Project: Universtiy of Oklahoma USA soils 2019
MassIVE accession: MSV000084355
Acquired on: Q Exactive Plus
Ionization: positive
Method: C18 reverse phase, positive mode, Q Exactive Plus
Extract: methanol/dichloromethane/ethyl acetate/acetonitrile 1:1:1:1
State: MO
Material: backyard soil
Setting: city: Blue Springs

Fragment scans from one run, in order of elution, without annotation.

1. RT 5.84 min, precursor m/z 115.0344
top [70-100%] at m/z 69.0705, 70.0657.
mid [10-30%] at m/z 80.0583, 73.0768.

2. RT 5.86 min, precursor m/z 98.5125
top [70-100%] at m/z 56.9655.

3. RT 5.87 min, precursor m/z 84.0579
top [70-100%] at m/z 84.0560, 56.0502.

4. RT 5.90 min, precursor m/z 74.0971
top [70-100%] at m/z 74.0970.
mid [10-30%] at m/z 56.0502.
low [0-10%] at m/z 57.0343, 70.9499, 57.0706, 62.9403.

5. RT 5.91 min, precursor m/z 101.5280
top [70-100%] at m/z 56.9655.
high [30-70%] at m/z 79.0183.
mid [10-30%] at m/z 88.0235, 70.0131.

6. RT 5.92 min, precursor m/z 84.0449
top [70-100%] at m/z 84.0448.
mid [10-30%] at m/z 56.0502.

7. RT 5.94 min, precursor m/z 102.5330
top [70-100%] at m/z 56.9655.
high [30-70%] at m/z 79.0184.
mid [10-30%] at m/z 88.0236, 70.0130.

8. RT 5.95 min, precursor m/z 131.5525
top [70-100%] at m/z 122.0193.
high [30-70%] at m/z 86.0969, 99.0036.
mid [10-30%] at m/z 97.0080.
low [0-10%] at m/z 80.9932, 78.9975.

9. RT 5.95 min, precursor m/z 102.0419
top [70-100%] at m/z 56.9655.
high [30-70%] at m/z 79.0184.
mid [10-30%] at m/z 88.0235, 70.0131.

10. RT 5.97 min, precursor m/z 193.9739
top [70-100%] at m/z 135.0440.
mid [10-30%] at m/z 58.0658, 107.0494.

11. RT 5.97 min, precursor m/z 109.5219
top [70-100%] at m/z 87.0044.
mid [10-30%] at m/z 77.9992, 96.0096.
low [0-10%] at m/z 86.0068, 72.9376.

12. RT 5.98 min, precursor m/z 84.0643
top [70-100%] at m/z 56.0502.

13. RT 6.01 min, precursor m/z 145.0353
top [70-100%] at m/z 122.0193.
mid [10-30%] at m/z 145.0351, 97.0079, 121.9662.
low [0-10%] at m/z 62.9297, 78.9975, 104.0089.

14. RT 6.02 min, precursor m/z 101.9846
top [70-100%] at m/z 56.9655.
high [30-70%] at m/z 79.0183.
mid [10-30%] at m/z 88.0236, 70.0130.

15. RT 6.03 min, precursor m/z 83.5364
top [70-100%] at m/z 56.0501.
high [30-70%] at m/z 80.0363, 57.9765.

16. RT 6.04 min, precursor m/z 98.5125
top [70-100%] at m/z 56.9655.

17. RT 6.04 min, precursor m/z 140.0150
top [70-100%] at m/z 74.0970.
mid [10-30%] at m/z 56.9654, 116.9721.
low [0-10%] at m/z 114.0891.

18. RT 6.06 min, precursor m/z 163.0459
top [70-100%] at m/z 140.0298.
high [30-70%] at m/z 163.0458.
mid [10-30%] at m/z 139.9820, 116.9667.
low [0-10%] at m/z 84.9602, 105.0337, 138.0343, 122.0196, 80.9456.

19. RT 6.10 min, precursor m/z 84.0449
top [70-100%] at m/z 84.0448.
mid [10-30%] at m/z 56.0502.

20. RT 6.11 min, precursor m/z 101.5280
top [70-100%] at m/z 56.9655.
high [30-70%] at m/z 79.0183.
mid [10-30%] at m/z 88.0235, 70.0131.
low [0-10%] at m/z 59.0610.

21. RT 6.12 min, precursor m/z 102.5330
top [70-100%] at m/z 56.9655.
high [30-70%] at m/z 79.0183.
mid [10-30%] at m/z 88.0235, 70.0129.

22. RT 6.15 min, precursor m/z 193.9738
top [70-100%] at m/z 135.0440.
mid [10-30%] at m/z 58.0658, 107.0494.

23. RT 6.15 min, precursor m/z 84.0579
top [70-100%] at m/z 84.0559, 56.0502.
low [0-10%] at m/z 57.0704.

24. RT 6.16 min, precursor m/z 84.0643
top [70-100%] at m/z 56.0502.

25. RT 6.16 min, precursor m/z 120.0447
top [70-100%] at m/z 102.0916.
mid [10-30%] at m/z 74.0605.
low [0-10%] at m/z 92.0496, 80.9822.

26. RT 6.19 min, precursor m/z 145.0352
top [70-100%] at m/z 122.0194.
mid [10-30%] at m/z 145.0352, 121.9663, 97.0079.
low [0-10%] at m/z 62.9298, 78.9976, 104.0089.

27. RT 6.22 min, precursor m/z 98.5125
top [70-100%] at m/z 56.9655.

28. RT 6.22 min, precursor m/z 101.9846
top [70-100%] at m/z 56.9655.
high [30-70%] at m/z 79.0184.
mid [10-30%] at m/z 88.0235.
low [0-10%] at m/z 70.0131.

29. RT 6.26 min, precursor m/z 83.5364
top [70-100%] at m/z 56.0503.
mid [10-30%] at m/z 64.7008, 62.8309, 62.7446, 72.4807, 60.7636.

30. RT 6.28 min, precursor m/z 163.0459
top [70-100%] at m/z 140.0297.
high [30-70%] at m/z 163.0458.
mid [10-30%] at m/z 139.9818.
low [0-10%] at m/z 84.9601, 116.9663, 105.0337, 138.0337, 122.0192.

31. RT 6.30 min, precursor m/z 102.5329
top [70-100%] at m/z 56.9655.
high [30-70%] at m/z 79.0183.
mid [10-30%] at m/z 88.0235, 70.0131.

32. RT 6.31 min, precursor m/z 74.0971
top [70-100%] at m/z 74.0970.
mid [10-30%] at m/z 56.0502.
low [0-10%] at m/z 57.0342, 57.0705, 57.0455.

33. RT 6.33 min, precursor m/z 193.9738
top [70-100%] at m/z 135.0440.
mid [10-30%] at m/z 58.0658, 107.0494.

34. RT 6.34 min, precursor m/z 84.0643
top [70-100%] at m/z 56.0502.
low [0-10%] at m/z 67.0549.

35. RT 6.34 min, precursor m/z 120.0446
top [70-100%] at m/z 102.0917.
mid [10-30%] at m/z 120.0444.
low [0-10%] at m/z 58.0660, 59.0739, 54.9632.

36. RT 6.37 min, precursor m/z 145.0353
top [70-100%] at m/z 122.0193.
mid [10-30%] at m/z 145.0351, 121.9662, 97.0079, 62.9297.
low [0-10%] at m/z 78.9976.

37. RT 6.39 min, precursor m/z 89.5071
top [70-100%] at m/z 72.0813.
mid [10-30%] at m/z 72.0450.
low [0-10%] at m/z 61.0292, 64.7461.

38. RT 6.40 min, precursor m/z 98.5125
top [70-100%] at m/z 56.9655.
low [0-10%] at m/z 70.0658.

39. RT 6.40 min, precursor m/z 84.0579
top [70-100%] at m/z 84.0559.
high [30-70%] at m/z 56.0502.

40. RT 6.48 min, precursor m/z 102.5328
top [70-100%] at m/z 56.9655.
high [30-70%] at m/z 79.0184.
mid [10-30%] at m/z 88.0234, 70.0133.

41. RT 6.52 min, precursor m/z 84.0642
top [70-100%] at m/z 56.0502.

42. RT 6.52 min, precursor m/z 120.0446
top [70-100%] at m/z 102.0915.
low [0-10%] at m/z 120.0446, 92.0499, 69.9489, 53.9303.

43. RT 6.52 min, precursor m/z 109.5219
top [70-100%] at m/z 87.0044.
mid [10-30%] at m/z 77.9992, 96.0096.
low [0-10%] at m/z 86.0068, 72.9375.

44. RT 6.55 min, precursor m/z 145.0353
top [70-100%] at m/z 122.0193.
mid [10-30%] at m/z 121.9662, 145.0351, 97.0078, 62.9297.
low [0-10%] at m/z 78.9974, 103.9559.

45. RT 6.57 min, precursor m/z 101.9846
top [70-100%] at m/z 56.9655.
high [30-70%] at m/z 79.0184.
mid [10-30%] at m/z 88.0236, 70.0131.

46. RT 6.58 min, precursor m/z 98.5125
top [70-100%] at m/z 56.9655.
low [0-10%] at m/z 57.0454.

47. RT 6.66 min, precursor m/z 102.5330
top [70-100%] at m/z 56.9655.
high [30-70%] at m/z 79.0184.
mid [10-30%] at m/z 88.0234.
low [0-10%] at m/z 70.0131.

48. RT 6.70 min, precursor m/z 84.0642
top [70-100%] at m/z 56.0502.

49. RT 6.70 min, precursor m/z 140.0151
top [70-100%] at m/z 74.0970.
mid [10-30%] at m/z 56.9654, 116.9721.

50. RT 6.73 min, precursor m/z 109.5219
top [70-100%] at m/z 87.0044.
mid [10-30%] at m/z 77.9992, 96.0096.
low [0-10%] at m/z 86.0069, 72.9375.

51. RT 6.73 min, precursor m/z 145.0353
top [70-100%] at m/z 122.0193.
high [30-70%] at m/z 121.9662.
mid [10-30%] at m/z 145.0351, 62.9297, 97.0079.
low [0-10%] at m/z 78.9976, 60.9871, 103.9558, 84.9601.

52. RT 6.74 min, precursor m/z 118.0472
top [70-100%] at m/z 72.0813, 58.0658, 59.0736.
mid [10-30%] at m/z 55.0549.

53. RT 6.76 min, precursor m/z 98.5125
top [70-100%] at m/z 56.9655.
low [0-10%] at m/z 57.0453.

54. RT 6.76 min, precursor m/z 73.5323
top [70-100%] at m/z 56.0502.
high [30-70%] at m/z 57.0343.
mid [10-30%] at m/z 50.9300, 57.7301.

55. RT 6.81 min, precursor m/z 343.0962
top [70-100%] at m/z 297.0639, 253.0741.
high [30-70%] at m/z 279.0533, 56.9655, 149.0484, 271.0849.
mid [10-30%] at m/z 320.0799, 302.0690, 197.0118, 131.0379, 276.0905, 235.0630, 147.0327, 129.0226.
low [0-10%] at m/z 179.0014, 167.0589, 172.0639, 261.0423, 294.1006, 163.0060, 215.0221, 315.0739.

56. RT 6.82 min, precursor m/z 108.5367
top [70-100%] at m/z 86.0068.
high [30-70%] at m/z 67.0548.
mid [10-30%] at m/z 95.0119.
low [0-10%] at m/z 91.0558.

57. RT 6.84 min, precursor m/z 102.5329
top [70-100%] at m/z 56.9655.
high [30-70%] at m/z 79.0182.
mid [10-30%] at m/z 88.0235, 70.0132.

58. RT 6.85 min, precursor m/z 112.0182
top [70-100%] at m/z 89.0021.
high [30-70%] at m/z 98.0075, 56.9654, 77.0133.
mid [10-30%] at m/z 100.0291, 112.0180.
low [0-10%] at m/z 67.0548, 86.0182, 79.9971, 74.9573.

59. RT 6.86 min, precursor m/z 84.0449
top [70-100%] at m/z 84.0448.
mid [10-30%] at m/z 56.0502.

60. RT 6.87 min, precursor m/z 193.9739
top [70-100%] at m/z 135.0440.
mid [10-30%] at m/z 58.0658, 107.0494.

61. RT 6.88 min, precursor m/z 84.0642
top [70-100%] at m/z 56.0501.

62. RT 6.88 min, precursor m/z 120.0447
top [70-100%] at m/z 102.0916.
mid [10-30%] at m/z 74.0606, 120.0446.
low [0-10%] at m/z 92.0499, 83.8693.

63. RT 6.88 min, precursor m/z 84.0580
top [70-100%] at m/z 84.0559, 56.0502.
